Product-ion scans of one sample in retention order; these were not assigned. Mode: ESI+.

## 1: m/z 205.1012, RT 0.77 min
peak_list = [
    (117.055, 153),
    (118.066, 120),
    (140.048, 114),
    (144.080, 214),
    (146.061, 419),
    (158.001, 120),
    (159.093, 192),
    (181.953, 136),
    (188.069, 1000),
    (189.076, 308)
]

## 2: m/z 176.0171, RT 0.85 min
peak_list = [
    (96.960, 101),
    (106.991, 847),
    (116.976, 410),
    (125.002, 317),
    (142.988, 123),
    (150.011, 142),
    (156.976, 116),
    (158.003, 1000),
    (160.084, 101),
    (166.028, 116)
]

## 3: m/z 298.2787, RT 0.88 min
peak_list = [
    (124.127, 66),
    (125.095, 89),
    (173.155, 105),
    (239.234, 184),
    (257.247, 1000),
    (258.251, 142),
    (259.256, 103),
    (260.012, 66),
    (275.255, 218),
    (276.263, 145)
]

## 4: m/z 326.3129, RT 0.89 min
peak_list = [
    (95.087, 80),
    (97.102, 57),
    (111.117, 53),
    (123.115, 69),
    (267.265, 133),
    (269.268, 57),
    (285.278, 1000),
    (286.282, 261),
    (303.292, 236),
    (304.288, 76)
]

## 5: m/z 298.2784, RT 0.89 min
peak_list = [
    (103.076, 81),
    (135.120, 58),
    (239.234, 258),
    (240.235, 61),
    (243.212, 56),
    (257.246, 1000),
    (258.251, 269),
    (275.257, 343),
    (276.263, 78),
    (290.935, 58)
]

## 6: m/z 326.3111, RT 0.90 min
peak_list = [
    (103.075, 55),
    (117.090, 58),
    (125.095, 60),
    (149.127, 55),
    (215.201, 58),
    (267.267, 128),
    (268.271, 76),
    (285.278, 1000),
    (286.281, 153),
    (303.287, 277)
]

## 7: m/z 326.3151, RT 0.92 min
peak_list = [
    (109.104, 81),
    (123.116, 72),
    (137.129, 88),
    (165.160, 83),
    (247.236, 55),
    (267.270, 237),
    (285.279, 1000),
    (286.280, 293),
    (303.289, 457),
    (304.289, 108)
]

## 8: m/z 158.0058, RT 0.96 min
peak_list = [
    (106.992, 1000),
    (110.072, 109),
    (116.976, 429),
    (118.946, 59),
    (118.979, 57),
    (125.002, 306),
    (125.055, 66),
    (135.949, 81),
    (137.960, 57),
    (146.962, 59)
]

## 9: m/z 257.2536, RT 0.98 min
peak_list = [
    (95.083, 260),
    (103.076, 1000),
    (115.074, 406),
    (117.090, 323),
    (118.095, 281),
    (125.093, 334),
    (145.119, 313),
    (149.130, 510),
    (159.137, 427),
    (220.214, 271)
]

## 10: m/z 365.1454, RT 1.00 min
peak_list = [
    (195.248, 666),
    (233.082, 881),
    (275.902, 714),
    (281.900, 595),
    (310.250, 714),
    (322.902, 595),
    (340.273, 714),
    (349.267, 595),
    (352.929, 905),
    (354.956, 1000)
]

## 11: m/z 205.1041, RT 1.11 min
peak_list = [
    (115.053, 198),
    (117.059, 130),
    (118.065, 279),
    (132.079, 182),
    (144.079, 120),
    (146.059, 351),
    (159.091, 179),
    (176.012, 120),
    (188.070, 1000),
    (189.074, 257)
]

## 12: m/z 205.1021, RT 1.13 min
peak_list = [
    (117.058, 74),
    (118.064, 145),
    (130.064, 73),
    (142.065, 112),
    (144.078, 95),
    (146.059, 336),
    (147.063, 73),
    (159.092, 111),
    (188.071, 1000),
    (189.074, 190)
]

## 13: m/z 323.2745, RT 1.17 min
peak_list = [
    (109.101, 111),
    (183.925, 65),
    (188.950, 68),
    (195.175, 68),
    (237.219, 94),
    (247.238, 65),
    (267.268, 125),
    (285.278, 1000),
    (303.287, 142),
    (313.286, 68)
]

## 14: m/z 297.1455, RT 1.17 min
peak_list = [
    (95.054, 69),
    (95.087, 111),
    (113.135, 64),
    (139.112, 60),
    (139.146, 80),
    (239.237, 219),
    (257.246, 1000),
    (258.249, 164),
    (275.259, 257),
    (282.049, 58)
]

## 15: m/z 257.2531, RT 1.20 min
peak_list = [
    (101.061, 461),
    (103.076, 1000),
    (111.081, 559),
    (115.073, 363),
    (117.088, 402),
    (121.099, 579),
    (131.107, 471),
    (167.142, 382),
    (187.166, 382),
    (219.209, 432)
]

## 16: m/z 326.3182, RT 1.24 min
peak_list = [
    (111.117, 46),
    (117.091, 37),
    (153.162, 39),
    (216.201, 38),
    (243.229, 37),
    (267.266, 75),
    (285.278, 1000),
    (286.281, 207),
    (303.287, 187),
    (304.291, 60)
]

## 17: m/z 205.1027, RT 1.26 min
peak_list = [
    (115.054, 96),
    (117.057, 105),
    (130.065, 70),
    (132.079, 79),
    (143.073, 115),
    (144.080, 79),
    (146.059, 399),
    (159.090, 117),
    (188.070, 1000),
    (189.073, 229)
]

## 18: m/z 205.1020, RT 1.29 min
peak_list = [
    (115.053, 61),
    (117.057, 99),
    (118.065, 67),
    (132.080, 87),
    (143.074, 56),
    (144.078, 57),
    (146.059, 349),
    (158.003, 62),
    (188.071, 1000),
    (189.072, 173)
]

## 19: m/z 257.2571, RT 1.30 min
peak_list = [
    (103.075, 1000),
    (107.088, 656),
    (111.079, 885),
    (115.073, 590),
    (117.091, 771),
    (125.135, 623),
    (130.046, 623),
    (131.108, 934),
    (135.116, 754),
    (139.113, 623)
]

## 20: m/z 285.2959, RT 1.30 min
peak_list = [
    (103.074, 1000),
    (107.085, 461),
    (117.092, 365),
    (123.117, 313),
    (135.117, 426),
    (153.130, 313),
    (159.139, 322),
    (201.184, 356),
    (243.224, 278),
    (247.244, 443)
]

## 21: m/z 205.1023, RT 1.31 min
peak_list = [
    (115.054, 136),
    (118.064, 102),
    (143.073, 63),
    (144.079, 108),
    (146.059, 388),
    (159.093, 113),
    (170.058, 82),
    (184.968, 70),
    (188.070, 1000),
    (189.073, 132)
]

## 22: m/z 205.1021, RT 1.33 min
peak_list = [
    (115.054, 158),
    (117.057, 195),
    (118.065, 279),
    (132.079, 113),
    (143.073, 100),
    (146.058, 268),
    (159.090, 100),
    (163.943, 145),
    (188.071, 1000),
    (189.074, 106)
]

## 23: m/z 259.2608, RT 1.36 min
peak_list = [
    (100.089, 113),
    (103.075, 158),
    (117.091, 98),
    (121.120, 94),
    (123.117, 94),
    (131.105, 147),
    (145.120, 143),
    (149.137, 102),
    (163.150, 173),
    (257.247, 1000)
]

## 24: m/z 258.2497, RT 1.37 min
peak_list = [
    (103.075, 886),
    (104.082, 354),
    (111.079, 418),
    (117.090, 456),
    (121.101, 392),
    (135.115, 430),
    (149.138, 354),
    (201.185, 709),
    (219.206, 367),
    (258.248, 1000)
]

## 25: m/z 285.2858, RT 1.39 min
peak_list = [
    (101.061, 625),
    (103.073, 782),
    (111.116, 578),
    (117.090, 703),
    (131.107, 1000),
    (149.129, 719),
    (159.133, 578),
    (163.146, 547),
    (215.202, 578),
    (223.205, 641)
]

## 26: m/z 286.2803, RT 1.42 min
peak_list = [
    (103.075, 725),
    (111.080, 262),
    (117.090, 530),
    (135.115, 228),
    (139.113, 369),
    (195.182, 248),
    (201.184, 403),
    (229.216, 242),
    (265.254, 248),
    (286.283, 1000)
]

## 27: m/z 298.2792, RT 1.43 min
peak_list = [
    (121.100, 83),
    (131.106, 56),
    (149.129, 62),
    (221.221, 95),
    (239.236, 139),
    (257.246, 1000),
    (258.249, 265),
    (275.257, 162),
    (276.265, 53),
    (281.134, 42)
]

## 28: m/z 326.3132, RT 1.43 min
peak_list = [
    (111.117, 40),
    (138.127, 44),
    (151.147, 40),
    (267.266, 453),
    (268.271, 70),
    (283.266, 49),
    (285.278, 1000),
    (286.280, 244),
    (303.289, 181),
    (304.289, 49)
]

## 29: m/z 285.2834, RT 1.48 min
peak_list = [
    (97.098, 786),
    (103.075, 929),
    (121.099, 840),
    (129.086, 732),
    (135.115, 714),
    (139.112, 1000),
    (151.144, 822),
    (153.128, 857),
    (229.214, 929),
    (243.237, 840)
]

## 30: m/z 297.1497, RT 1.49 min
peak_list = [
    (103.076, 59),
    (153.167, 61),
    (163.142, 55),
    (215.209, 57),
    (220.207, 55),
    (227.203, 55),
    (239.237, 237),
    (257.247, 1000),
    (258.250, 180),
    (275.257, 248)
]

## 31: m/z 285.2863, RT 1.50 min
peak_list = [
    (103.074, 747),
    (109.099, 733),
    (111.082, 1000),
    (117.092, 634),
    (163.143, 662),
    (173.154, 578),
    (187.174, 704),
    (191.177, 747),
    (201.186, 775),
    (205.196, 564)
]

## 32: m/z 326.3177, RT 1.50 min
peak_list = [
    (95.088, 100),
    (97.097, 65),
    (109.101, 82),
    (111.116, 62),
    (267.266, 242),
    (285.278, 1000),
    (286.285, 195),
    (287.281, 65),
    (303.288, 175),
    (304.292, 154)
]

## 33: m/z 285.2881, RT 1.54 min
peak_list = [
    (103.075, 699),
    (129.089, 651),
    (131.107, 1000),
    (153.125, 778),
    (159.138, 667),
    (165.168, 635),
    (201.184, 762),
    (219.192, 683),
    (229.211, 635),
    (243.232, 778)
]

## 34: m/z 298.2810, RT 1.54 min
peak_list = [
    (103.075, 95),
    (125.094, 78),
    (194.036, 115),
    (239.236, 283),
    (257.248, 1000),
    (258.249, 148),
    (275.259, 420),
    (279.134, 95),
    (281.058, 76),
    (281.114, 101)
]

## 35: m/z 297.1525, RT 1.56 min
peak_list = [
    (103.072, 140),
    (109.101, 92),
    (113.134, 69),
    (131.103, 64),
    (233.206, 57),
    (237.231, 57),
    (239.236, 218),
    (257.247, 1000),
    (258.247, 326),
    (275.256, 181)
]

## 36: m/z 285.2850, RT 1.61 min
peak_list = [
    (95.084, 429),
    (103.075, 1000),
    (117.090, 612),
    (125.094, 531),
    (131.108, 429),
    (139.111, 480),
    (187.167, 521),
    (195.173, 378),
    (201.184, 378),
    (247.238, 867)
]

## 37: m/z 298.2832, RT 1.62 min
peak_list = [
    (95.085, 117),
    (139.106, 73),
    (166.052, 68),
    (239.237, 345),
    (240.240, 70),
    (257.248, 1000),
    (258.248, 281),
    (275.256, 371),
    (276.259, 86),
    (279.129, 70)
]

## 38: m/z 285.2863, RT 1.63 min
peak_list = [
    (103.076, 1000),
    (117.090, 487),
    (121.098, 412),
    (125.095, 417),
    (131.107, 337),
    (145.125, 503),
    (187.167, 358),
    (215.201, 358),
    (229.212, 342),
    (247.239, 497)
]

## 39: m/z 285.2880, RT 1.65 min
peak_list = [
    (103.074, 454),
    (115.076, 443),
    (125.095, 500),
    (131.105, 466),
    (135.118, 863),
    (139.109, 1000),
    (153.125, 523),
    (159.139, 466),
    (167.141, 568),
    (247.237, 500)
]

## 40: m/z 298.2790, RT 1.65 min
peak_list = [
    (95.087, 70),
    (103.074, 121),
    (159.138, 102),
    (196.035, 67),
    (221.227, 65),
    (239.237, 202),
    (240.007, 76),
    (257.248, 1000),
    (258.250, 189),
    (275.257, 329)
]

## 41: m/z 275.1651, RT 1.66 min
peak_list = [
    (111.081, 644),
    (112.083, 235),
    (129.065, 288),
    (130.049, 552),
    (147.076, 1000),
    (173.054, 153),
    (239.136, 178),
    (257.149, 733),
    (257.248, 310),
    (258.152, 178)
]

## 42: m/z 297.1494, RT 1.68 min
peak_list = [
    (120.078, 82),
    (151.049, 85),
    (221.226, 136),
    (239.237, 228),
    (240.239, 104),
    (257.247, 1000),
    (258.251, 354),
    (275.259, 453),
    (279.126, 120),
    (289.276, 92)
]

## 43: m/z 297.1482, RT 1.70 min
peak_list = [
    (103.072, 66),
    (109.102, 96),
    (117.090, 71),
    (123.116, 74),
    (239.237, 323),
    (257.247, 1000),
    (258.245, 186),
    (275.257, 128),
    (276.264, 101),
    (280.105, 107)
]

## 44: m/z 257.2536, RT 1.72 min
peak_list = [
    (101.061, 419),
    (107.089, 452),
    (111.078, 1000),
    (117.090, 629),
    (129.065, 436),
    (130.050, 871),
    (131.108, 549),
    (147.077, 500),
    (173.153, 387),
    (219.220, 387)
]

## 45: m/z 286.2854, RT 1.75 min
peak_list = [
    (97.063, 356),
    (97.099, 438),
    (101.059, 325),
    (103.075, 1000),
    (121.102, 350),
    (135.117, 363),
    (139.113, 494),
    (145.122, 344),
    (195.171, 363),
    (247.239, 381)
]

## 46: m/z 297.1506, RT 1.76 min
peak_list = [
    (139.149, 51),
    (194.039, 77),
    (239.235, 168),
    (251.014, 62),
    (257.247, 1000),
    (258.251, 126),
    (275.257, 162),
    (276.263, 58),
    (279.130, 128),
    (280.114, 87)
]

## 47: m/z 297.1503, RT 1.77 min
peak_list = [
    (103.077, 64),
    (109.101, 48),
    (117.092, 40),
    (221.224, 43),
    (239.236, 138),
    (240.237, 49),
    (257.247, 1000),
    (258.249, 97),
    (275.256, 170),
    (280.115, 78)
]

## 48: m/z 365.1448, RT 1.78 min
peak_list = [
    (118.987, 1000),
    (120.085, 636),
    (127.149, 970),
    (223.060, 667),
    (243.094, 758),
    (257.119, 758),
    (299.916, 818),
    (346.923, 879),
    (349.067, 697),
    (354.279, 697)
]

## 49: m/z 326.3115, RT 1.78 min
peak_list = [
    (103.074, 51),
    (109.102, 83),
    (137.137, 39),
    (149.132, 41),
    (247.242, 38),
    (267.268, 176),
    (285.278, 1000),
    (286.279, 167),
    (303.288, 282),
    (304.291, 45)
]

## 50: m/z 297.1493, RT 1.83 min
peak_list = [
    (103.075, 82),
    (137.132, 80),
    (169.061, 108),
    (221.226, 82),
    (239.237, 147),
    (257.248, 1000),
    (258.252, 266),
    (275.256, 359),
    (276.258, 124),
    (279.132, 174)
]

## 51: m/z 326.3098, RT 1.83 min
peak_list = [
    (171.100, 67),
    (226.057, 47),
    (267.267, 469),
    (268.270, 151),
    (285.278, 1000),
    (286.281, 224),
    (287.285, 80),
    (303.287, 170),
    (304.295, 56),
    (323.943, 60)
]

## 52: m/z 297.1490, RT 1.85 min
peak_list = [
    (136.075, 81),
    (151.048, 99),
    (152.031, 126),
    (168.978, 78),
    (239.236, 548),
    (257.247, 1000),
    (258.249, 189),
    (275.256, 189),
    (276.260, 87),
    (290.180, 150)
]

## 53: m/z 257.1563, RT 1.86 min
peak_list = [
    (101.069, 319),
    (103.075, 719),
    (111.080, 1000),
    (117.090, 281),
    (128.108, 304),
    (129.066, 600),
    (130.049, 852),
    (131.109, 289),
    (135.113, 289),
    (147.075, 607)
]

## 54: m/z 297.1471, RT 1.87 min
peak_list = [
    (109.103, 73),
    (221.225, 93),
    (239.235, 339),
    (240.242, 160),
    (257.247, 1000),
    (258.246, 95),
    (259.244, 75),
    (266.967, 58),
    (275.258, 279),
    (276.257, 78)
]

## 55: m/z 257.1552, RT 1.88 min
peak_list = [
    (101.071, 256),
    (103.074, 275),
    (111.081, 580),
    (117.094, 148),
    (125.097, 141),
    (128.106, 151),
    (129.064, 289),
    (130.049, 1000),
    (147.075, 682),
    (219.206, 157)
]

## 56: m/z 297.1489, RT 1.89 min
peak_list = [
    (109.099, 89),
    (122.091, 56),
    (149.122, 60),
    (239.237, 534),
    (240.236, 99),
    (241.068, 60),
    (257.245, 1000),
    (258.251, 130),
    (275.257, 280),
    (279.132, 58)
]

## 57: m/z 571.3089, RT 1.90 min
peak_list = [
    (195.099, 83),
    (297.142, 1000),
    (298.141, 141),
    (470.706, 104),
    (472.887, 86),
    (487.193, 92),
    (506.933, 86),
    (532.526, 86),
    (540.567, 101),
    (557.040, 101)
]

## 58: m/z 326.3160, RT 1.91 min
peak_list = [
    (97.106, 68),
    (109.102, 128),
    (123.113, 85),
    (137.131, 85),
    (167.181, 103),
    (223.209, 85),
    (267.266, 186),
    (285.278, 1000),
    (286.281, 374),
    (303.287, 324)
]

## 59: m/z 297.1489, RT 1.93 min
peak_list = [
    (123.053, 98),
    (152.030, 103),
    (169.058, 95),
    (211.068, 137),
    (239.238, 115),
    (257.247, 1000),
    (258.253, 173),
    (275.253, 140),
    (279.130, 274),
    (280.113, 103)
]

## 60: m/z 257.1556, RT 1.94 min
peak_list = [
    (101.072, 143),
    (103.076, 165),
    (111.080, 1000),
    (117.090, 181),
    (129.067, 131),
    (130.049, 639),
    (147.075, 542),
    (173.057, 187),
    (173.153, 206),
    (194.121, 131)
]

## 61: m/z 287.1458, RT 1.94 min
peak_list = [
    (95.089, 40),
    (149.127, 50),
    (171.036, 39),
    (181.158, 53),
    (201.180, 44),
    (221.042, 48),
    (249.252, 36),
    (269.139, 37),
    (273.089, 36),
    (285.277, 1000)
]

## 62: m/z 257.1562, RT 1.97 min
peak_list = [
    (101.067, 152),
    (103.076, 155),
    (109.100, 159),
    (111.081, 1000),
    (128.107, 304),
    (129.065, 668),
    (130.050, 601),
    (131.106, 159),
    (147.076, 632),
    (216.207, 141)
]

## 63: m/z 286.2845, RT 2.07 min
peak_list = [
    (103.077, 482),
    (107.085, 411),
    (131.105, 420),
    (173.156, 473),
    (201.184, 455),
    (209.191, 366),
    (215.200, 473),
    (247.242, 393),
    (267.087, 366),
    (286.282, 1000)
]

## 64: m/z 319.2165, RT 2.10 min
peak_list = [
    (123.045, 75),
    (171.099, 1000),
    (172.102, 164),
    (189.063, 63),
    (191.047, 43),
    (240.168, 43),
    (245.035, 43),
    (281.244, 45),
    (284.927, 46),
    (317.218, 259)
]

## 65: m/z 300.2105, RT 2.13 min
peak_list = [
    (117.086, 140),
    (122.033, 152),
    (125.095, 156),
    (137.059, 288),
    (177.112, 124),
    (239.149, 148),
    (257.246, 1000),
    (258.253, 172),
    (275.257, 144),
    (283.177, 164)
]

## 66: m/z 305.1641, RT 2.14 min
peak_list = [
    (115.075, 116),
    (122.036, 246),
    (123.043, 151),
    (137.058, 1000),
    (138.063, 246),
    (151.076, 103),
    (166.942, 116),
    (211.098, 108),
    (269.073, 108),
    (285.279, 233)
]

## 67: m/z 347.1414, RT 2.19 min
peak_list = [
    (110.035, 213),
    (125.058, 317),
    (127.040, 97),
    (139.037, 287),
    (153.054, 243),
    (154.063, 160),
    (185.079, 1000),
    (186.083, 260),
    (326.830, 107),
    (345.207, 107)
]

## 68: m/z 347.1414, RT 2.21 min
peak_list = [
    (110.036, 78),
    (125.058, 71),
    (135.049, 55),
    (153.056, 108),
    (154.063, 61),
    (170.055, 75),
    (185.080, 1000),
    (186.083, 67),
    (311.270, 63),
    (342.946, 55)
]

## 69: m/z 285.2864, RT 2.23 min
peak_list = [
    (103.074, 1000),
    (117.092, 577),
    (125.097, 333),
    (139.112, 712),
    (149.132, 369),
    (156.077, 306),
    (223.203, 297),
    (229.209, 297),
    (247.240, 631),
    (283.150, 451)
]

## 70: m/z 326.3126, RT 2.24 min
peak_list = [
    (109.101, 145),
    (131.109, 90),
    (137.139, 97),
    (197.061, 86),
    (211.104, 90),
    (267.267, 249),
    (285.277, 1000),
    (286.278, 114),
    (303.287, 353),
    (304.288, 114)
]

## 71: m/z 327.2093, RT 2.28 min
peak_list = [
    (103.073, 73),
    (151.134, 55),
    (231.082, 59),
    (267.268, 166),
    (269.278, 59),
    (285.278, 1000),
    (286.282, 243),
    (287.286, 65),
    (303.286, 176),
    (325.165, 67)
]

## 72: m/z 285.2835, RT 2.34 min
peak_list = [
    (103.075, 1000),
    (115.075, 454),
    (121.098, 493),
    (133.086, 653),
    (135.119, 760),
    (145.122, 480),
    (173.146, 533),
    (187.172, 507),
    (201.184, 987),
    (283.148, 854)
]

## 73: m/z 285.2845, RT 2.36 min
peak_list = [
    (103.074, 618),
    (135.118, 309),
    (139.110, 355),
    (159.137, 309),
    (163.150, 362),
    (173.153, 322),
    (187.167, 349),
    (201.186, 329),
    (229.215, 428),
    (283.151, 1000)
]

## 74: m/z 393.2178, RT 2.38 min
peak_list = [
    (123.117, 1000),
    (149.025, 726),
    (205.007, 510),
    (234.239, 549),
    (234.279, 588),
    (242.091, 628),
    (265.131, 647),
    (327.279, 647),
    (333.273, 549),
    (354.934, 608)
]

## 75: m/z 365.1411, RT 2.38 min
peak_list = [
    (145.066, 786),
    (149.022, 893),
    (193.088, 786),
    (250.090, 821),
    (270.045, 786),
    (281.281, 786),
    (287.251, 1000),
    (292.249, 929),
    (346.268, 857),
    (347.697, 929)
]

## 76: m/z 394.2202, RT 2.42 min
peak_list = [
    (131.073, 718),
    (168.100, 641),
    (218.083, 1000),
    (225.039, 693),
    (257.100, 667),
    (275.905, 718),
    (284.937, 795),
    (328.263, 667),
    (357.286, 769),
    (357.828, 820)
]

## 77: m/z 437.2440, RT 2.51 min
peak_list = [
    (193.049, 812),
    (254.163, 719),
    (258.242, 907),
    (267.160, 1000),
    (348.744, 844),
    (364.280, 937),
    (367.814, 750),
    (395.186, 719),
    (414.276, 907),
    (415.194, 812)
]

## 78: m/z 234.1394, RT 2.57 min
peak_list = [
    (107.068, 67),
    (111.043, 152),
    (137.039, 62),
    (155.070, 247),
    (156.074, 92),
    (173.081, 289),
    (174.086, 157),
    (199.096, 105),
    (217.107, 1000),
    (218.108, 217)
]

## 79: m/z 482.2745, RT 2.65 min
peak_list = [
    (137.058, 410),
    (181.049, 410),
    (182.053, 394),
    (205.101, 426),
    (207.105, 377),
    (239.086, 787),
    (266.149, 918),
    (267.156, 1000),
    (284.102, 410),
    (478.898, 656)
]

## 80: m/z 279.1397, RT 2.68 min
peak_list = [
    (123.077, 289),
    (125.028, 267),
    (131.082, 278),
    (145.062, 267),
    (152.030, 722),
    (169.058, 1000),
    (239.088, 900),
    (259.078, 722),
    (262.102, 389),
    (267.094, 278)
]

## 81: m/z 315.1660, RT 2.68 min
peak_list = [
    (105.033, 225),
    (107.048, 218),
    (123.042, 136),
    (149.059, 251),
    (150.062, 210),
    (211.079, 218),
    (225.089, 166),
    (225.114, 159),
    (279.139, 1000),
    (280.141, 162)
]

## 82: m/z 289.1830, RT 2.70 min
peak_list = [
    (123.117, 94),
    (125.096, 281),
    (129.067, 277),
    (130.050, 1000),
    (142.122, 237),
    (147.077, 514),
    (148.077, 99),
    (160.133, 121),
    (254.138, 281),
    (271.163, 182)
]

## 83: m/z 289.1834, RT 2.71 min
peak_list = [
    (125.095, 214),
    (129.065, 276),
    (130.049, 1000),
    (131.053, 130),
    (147.075, 482),
    (160.132, 188),
    (161.061, 99),
    (254.139, 276),
    (271.167, 123),
    (272.150, 136)
]

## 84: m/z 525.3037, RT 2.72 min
peak_list = [
    (169.068, 253),
    (181.049, 528),
    (219.104, 1000),
    (239.091, 368),
    (279.127, 471),
    (307.116, 264),
    (338.100, 264),
    (343.101, 287),
    (438.819, 322),
    (520.355, 276)
]

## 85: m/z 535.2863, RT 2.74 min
peak_list = [
    (151.047, 114),
    (257.020, 53),
    (258.939, 53),
    (279.130, 1000),
    (280.130, 285),
    (281.138, 59),
    (301.153, 55),
    (440.132, 71),
    (475.311, 62),
    (512.237, 55)
]

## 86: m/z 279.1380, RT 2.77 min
peak_list = [
    (111.081, 221),
    (119.054, 172),
    (119.083, 153),
    (124.056, 153),
    (151.047, 239),
    (169.058, 1000),
    (243.158, 350),
    (259.141, 159),
    (262.103, 153),
    (269.011, 166)
]

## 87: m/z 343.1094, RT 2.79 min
peak_list = [
    (105.034, 168),
    (145.047, 168),
    (153.050, 145),
    (163.075, 511),
    (164.079, 126),
    (181.049, 1000),
    (182.051, 370),
    (199.058, 164),
    (325.089, 126),
    (341.186, 160)
]

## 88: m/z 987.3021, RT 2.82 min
peak_list = [
    (181.053, 100),
    (220.036, 107),
    (335.076, 92),
    (344.114, 92),
    (505.132, 1000),
    (506.131, 238),
    (529.017, 96),
    (747.263, 92),
    (853.906, 103),
    (978.811, 100)
]

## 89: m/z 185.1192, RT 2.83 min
peak_list = [
    (95.089, 1000),
    (98.968, 675),
    (107.085, 950),
    (113.962, 525),
    (121.101, 700),
    (145.054, 600),
    (151.072, 650),
    (167.073, 550),
    (167.107, 525),
    (171.041, 650)
]

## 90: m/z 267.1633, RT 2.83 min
peak_list = [
    (129.067, 106),
    (131.050, 106),
    (175.032, 111),
    (180.020, 121),
    (213.081, 106),
    (215.059, 111),
    (226.108, 116),
    (249.111, 1000),
    (249.147, 177),
    (265.140, 404)
]

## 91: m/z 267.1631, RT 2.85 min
peak_list = [
    (128.061, 281),
    (129.082, 303),
    (132.088, 337),
    (135.079, 292),
    (141.056, 270),
    (163.109, 292),
    (207.093, 450),
    (211.087, 270),
    (249.111, 1000),
    (265.141, 551)
]

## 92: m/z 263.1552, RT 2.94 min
peak_list = [
    (125.095, 322),
    (128.058, 169),
    (171.100, 244),
    (172.103, 169),
    (173.058, 289),
    (189.111, 570),
    (205.085, 178),
    (209.151, 198),
    (227.127, 1000),
    (245.138, 673)
]

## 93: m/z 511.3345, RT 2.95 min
peak_list = [
    (117.071, 73),
    (168.033, 76),
    (173.151, 79),
    (267.157, 1000),
    (268.157, 164),
    (315.122, 88),
    (370.063, 82),
    (421.159, 112),
    (438.103, 76),
    (444.007, 73)
]

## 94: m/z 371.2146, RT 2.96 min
peak_list = [
    (109.104, 159),
    (123.079, 139),
    (133.100, 784),
    (137.097, 743),
    (145.051, 163),
    (173.132, 163),
    (185.113, 143),
    (191.143, 522),
    (193.096, 143),
    (209.154, 1000)
]

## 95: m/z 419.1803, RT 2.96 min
peak_list = [
    (145.066, 270),
    (167.069, 253),
    (173.059, 203),
    (190.063, 211),
    (205.085, 1000),
    (217.086, 279),
    (235.095, 342),
    (265.106, 219),
    (383.149, 333),
    (401.155, 363)
]

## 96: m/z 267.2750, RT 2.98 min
peak_list = [
    (95.085, 419),
    (115.056, 523),
    (145.064, 442),
    (173.058, 1000),
    (190.062, 639),
    (203.068, 500),
    (205.084, 570),
    (206.086, 419),
    (217.086, 453),
    (265.142, 593)
]

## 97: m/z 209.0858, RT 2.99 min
peak_list = [
    (110.039, 138),
    (121.062, 138),
    (122.066, 146),
    (131.048, 154),
    (145.029, 241),
    (149.060, 289),
    (153.056, 451),
    (177.052, 1000),
    (181.086, 142),
    (191.070, 466)
]

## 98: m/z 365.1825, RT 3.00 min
peak_list = [
    (130.050, 494),
    (151.112, 623),
    (162.021, 423),
    (169.125, 506),
    (179.047, 1000),
    (185.152, 447),
    (236.135, 717),
    (330.137, 776),
    (347.162, 600),
    (365.177, 541)
]

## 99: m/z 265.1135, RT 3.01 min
peak_list = [
    (115.054, 292),
    (145.065, 178),
    (173.059, 603),
    (174.064, 193),
    (190.059, 621),
    (205.084, 1000),
    (206.092, 428),
    (209.116, 216),
    (217.085, 530),
    (235.097, 239)
]

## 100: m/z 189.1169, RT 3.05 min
peak_list = [
    (97.102, 276),
    (107.084, 201),
    (125.096, 1000),
    (126.102, 126),
    (133.101, 102),
    (144.117, 102),
    (148.974, 102),
    (153.091, 164),
    (171.101, 464),
    (189.113, 379)
]

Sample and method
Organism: Homo sapiens
Instrument: maXis
Study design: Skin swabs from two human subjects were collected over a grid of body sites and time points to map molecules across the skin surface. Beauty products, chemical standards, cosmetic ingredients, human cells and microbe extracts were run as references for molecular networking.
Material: skin swab
Title: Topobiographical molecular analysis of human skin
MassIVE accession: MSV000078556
